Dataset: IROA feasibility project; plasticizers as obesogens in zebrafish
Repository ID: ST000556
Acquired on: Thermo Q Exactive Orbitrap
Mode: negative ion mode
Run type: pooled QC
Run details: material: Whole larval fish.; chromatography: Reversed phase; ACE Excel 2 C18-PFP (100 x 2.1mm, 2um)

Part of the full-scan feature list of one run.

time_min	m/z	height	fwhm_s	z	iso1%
0.68	676.502	2.7e5	1	1	40
0.68	304.742	2.7e5	2	-	-
0.68	842.333	2.6e5	2	-	-
0.68	844.338	2.6e5	2	-	-
0.68	660.529	2.5e5	2	1	51
0.68	242.790	2.4e5	3	-	-
0.68	814.389	2.3e5	2	-	-
0.68	356.709	2.3e5	2	-	-
0.68	356.757	2.3e5	2	-	-
0.68	544.608	2.2e5	2	-	-
0.68	652.494	2.2e5	2	-	-
0.68	582.555	2.0e5	2	-	-
0.68	420.661	1.9e5	2	-	-
0.68	612.506	1.9e5	1	-	-
0.68	644.505	1.8e5	1	1	53
0.68	492.597	1.8e5	1	-	-
0.68	846.335	1.8e5	1	-	-
0.68	663.500	1.7e5	1	-	-
0.68	752.436	1.7e5	1	-	-
0.68	854.366	1.6e5	1	-	-
0.68	838.390	1.5e5	2	-	-
0.68	852.378	1.5e5	2	-	-
0.68	490.597	1.4e5	1	-	-
0.68	850.375	1.4e5	2	-	-
0.68	622.537	1.3e5	1	-	-
0.68	638.517	1.3e5	2	-	-
0.68	472.626	1.3e5	2	-	-
0.68	832.367	1.3e5	1	-	-
0.68	494.594	1.3e5	2	-	-
0.68	682.520	1.3e5	1	-	-
0.68	720.478	1.2e5	2	-	-
0.68	550.555	1.2e5	2	-	-
0.68	657.513	1.2e5	1	-	-
0.68	668.464	1.1e5	1	-	-
0.68	654.493	1.1e5	3	-	-
0.68	687.484	1.1e5	1	-	-
0.68	552.553	1.1e5	1	-	-
0.68	406.683	1.1e5	1	-	-
0.68	524.639	1.1e5	2	-	-
0.68	430.690	1.0e5	2	-	-
0.68	726.430	1.0e5	2	-	-
0.68	701.465	1.0e5	1	-	-
0.68	626.579	1.0e5	2	-	-
0.68	316.722	9.9e4	2	-	-
0.68	432.639	8.6e4	1	-	-
0.68	376.679	7.6e4	1	-	-
0.68	548.558	7.5e4	1	-	-
0.69	602.567	4.2e5	2	-	-
0.69	412.718	4.1e5	2	-	-
0.69	604.566	3.4e5	2	-	-
0.69	600.572	3.3e5	2	-	-
0.69	526.639	2.9e5	3	-	-
0.69	536.578	2.7e5	2	-	-
0.69	466.683	2.5e5	2	-	-
0.69	488.649	2.2e5	2	-	-
0.69	414.714	2.2e5	2	-	-
0.69	370.733	2.1e5	2	-	-
0.69	362.701	1.9e5	2	-	-
0.69	290.766	1.9e5	2	-	-
0.69	244.787	1.8e5	2	-	-
0.69	546.608	1.7e5	2	-	-
0.69	822.367	1.6e5	1	-	-
0.69	414.669	1.4e5	2	-	-
0.69	480.615	1.4e5	2	-	-
0.69	474.669	1.3e5	2	-	-
0.69	606.515	1.2e5	2	-	-
0.69	598.528	1.2e5	2	-	-
0.69	860.316	1.1e5	2	-	-
0.69	182.834	1.1e5	3	-	-
0.69	647.523	1.1e5	1	-	-
0.69	184.831	1.0e5	1	-	-
0.69	374.681	9.9e4	1	-	-
0.69	853.369	9.2e4	1	-	-
0.69	484.653	3.2e5	2	-	-
0.69	368.737	3.1e5	2	-	-
0.69	408.725	2.7e5	2	-	-
0.69	426.695	2.6e5	2	-	-
0.69	594.623	2.5e5	3	-	-
0.69	230.811	1.9e5	2	-	-
0.69	628.575	1.8e5	2	-	-
0.69	240.793	1.7e5	2	-	-
0.69	870.347	1.5e5	2	-	-
0.69	424.696	1.4e5	2	-	-
0.69	718.483	1.3e5	2	-	-
0.69	372.731	1.3e5	1	-	-
0.69	492.684	1.2e5	2	-	-
0.69	142.012	1.2e5	1	-	-
0.69	858.321	1.0e5	1	-	-
0.69	862.402	8.7e4	2	-	-
0.69	422.657	8.7e4	1	-	-
0.69	434.637	8.5e4	1	-	-
0.69	480.705	3.6e5	3	-	-
0.69	420.750	3.4e5	3	-	-
0.69	308.781	3.3e5	2	-	-
0.69	298.798	3.2e5	2	-	-
0.69	316.947	2.9e5	1	-	-
0.69	612.595	2.9e5	2	-	-
0.69	312.774	2.5e5	2	-	-
0.69	494.683	2.4e5	2	-	-
0.69	610.601	2.3e5	1	-	-
0.69	428.692	2.3e5	2	-	-
0.69	536.666	2.2e5	3	-	-
0.69	552.639	1.7e5	2	-	-
0.69	614.594	1.6e5	2	-	-
0.69	438.722	1.5e5	1	-	-
0.69	366.738	1.4e5	2	-	-
0.69	630.570	1.4e5	1	-	-
0.69	498.677	1.2e5	2	-	-
0.69	424.745	1.2e5	1	-	-
0.69	846.425	1.1e5	2	-	-
0.69	664.610	1.1e5	1	-	-
0.69	508.663	1.1e5	1	-	-
0.69	199.033	1.1e5	1	-	-
0.69	598.573	1.0e5	2	-	-
0.69	670.553	9.8e4	2	-	-
0.69	616.593	8.1e4	1	-	-
0.69	322.804	7.5e4	1	-	-
0.70	191.995	4.3e5	2	-	-
0.70	306.829	4.1e5	1	-	-
0.70	478.707	4.0e5	3	-	-
0.70	246.874	3.7e5	1	-	-
0.70	360.795	3.7e5	2	-	-
0.70	238.842	3.4e5	2	-	-
0.70	422.748	3.0e5	3	-	-
0.70	364.788	2.8e5	1	-	-
0.70	488.736	2.5e5	1	-	-
0.70	161.994	2.4e5	2	-	-
0.70	538.666	2.2e5	3	-	-
0.70	436.725	2.2e5	1	-	-
0.70	164.909	2.2e5	3	-	-
0.70	418.754	2.1e5	1	-	-
0.70	546.693	2.0e5	1	-	-
0.70	476.712	2.0e5	3	-	-
0.70	472.763	1.9e5	1	-	-
0.70	496.681	1.9e5	2	-	-
0.70	606.650	1.9e5	1	-	-
0.70	378.765	1.8e5	1	-	-
0.70	554.638	1.7e5	2	-	-
0.70	622.625	1.6e5	1	-	-
0.70	482.703	1.6e5	3	-	-
0.70	620.625	1.6e5	1	-	-
0.70	638.601	1.5e5	1	-	-
0.70	252.819	1.5e5	2	-	-
0.70	412.807	1.5e5	1	-	-
0.70	562.668	1.3e5	1	-	-
0.70	486.740	1.3e5	1	-	-
0.70	626.573	1.3e5	1	-	-
0.70	176.889	1.3e5	2	-	-
0.70	376.767	1.3e5	1	-	-
0.70	540.663	1.2e5	3	-	-
0.70	470.765	1.2e5	1	-	-
0.70	424.833	1.2e5	1	-	-
0.70	588.678	1.1e5	1	-	-
0.70	506.710	9.7e4	1	-	-
0.70	556.634	9.6e4	2	-	-
0.70	608.646	9.5e4	3	-	-
0.70	502.715	7.8e4	1	-	-
0.70	314.772	7.5e4	1	-	-
0.70	120.928	4.2e5	2	-	-
0.70	306.918	3.9e5	1	-	-
0.70	172.941	3.9e5	1	-	-
0.70	128.959	3.6e5	1	-	-
0.70	356.846	3.5e5	1	-	-
0.70	354.848	3.5e5	1	-	-
0.70	312.863	3.3e5	1	-	-
0.70	240.928	3.2e5	1	-	-
0.70	372.820	2.8e5	1	-	-
0.70	370.823	2.7e5	1	-	-
0.70	314.862	2.4e5	1	-	-
0.70	430.779	2.4e5	1	-	-
0.70	254.905	2.0e5	1	-	-
0.70	414.803	1.9e5	1	-	-
0.70	320.806	1.9e5	1	-	-
0.70	318.809	1.9e5	1	-	-
0.70	490.735	1.7e5	2	-	-
0.70	428.781	1.6e5	1	-	-
0.70	548.693	1.5e5	1	-	-
0.70	504.710	1.4e5	1	-	-
0.70	530.720	1.3e5	1	-	-
0.70	432.774	1.3e5	1	-	-
0.70	498.767	1.3e5	1	-	-
0.70	250.822	1.2e5	2	-	-
0.70	614.681	1.2e5	1	-	-
0.70	300.883	1.1e5	1	-	-
0.70	444.755	1.1e5	1	-	-
0.70	148.904	1.0e5	1	-	-
0.70	358.843	9.8e4	1	-	-
0.70	422.835	9.8e4	1	-	-
0.70	380.762	9.7e4	1	-	-
0.70	636.604	8.9e4	3	-	-
0.70	416.801	8.7e4	1	-	-
0.70	163.991	8.5e4	2	-	-
0.70	532.718	8.1e4	1	-	-
0.70	550.645	6.1e4	1	-	-
0.70	156.028	4.3e5	1	-	-
0.71	149.046	4.2e5	1	-	-
0.71	88.040	3.2e5	1	-	-
0.71	207.051	2.1e5	1	-	-
0.71	85.029	1.4e5	1	-	-
0.71	125.024	1.2e5	1	-	-
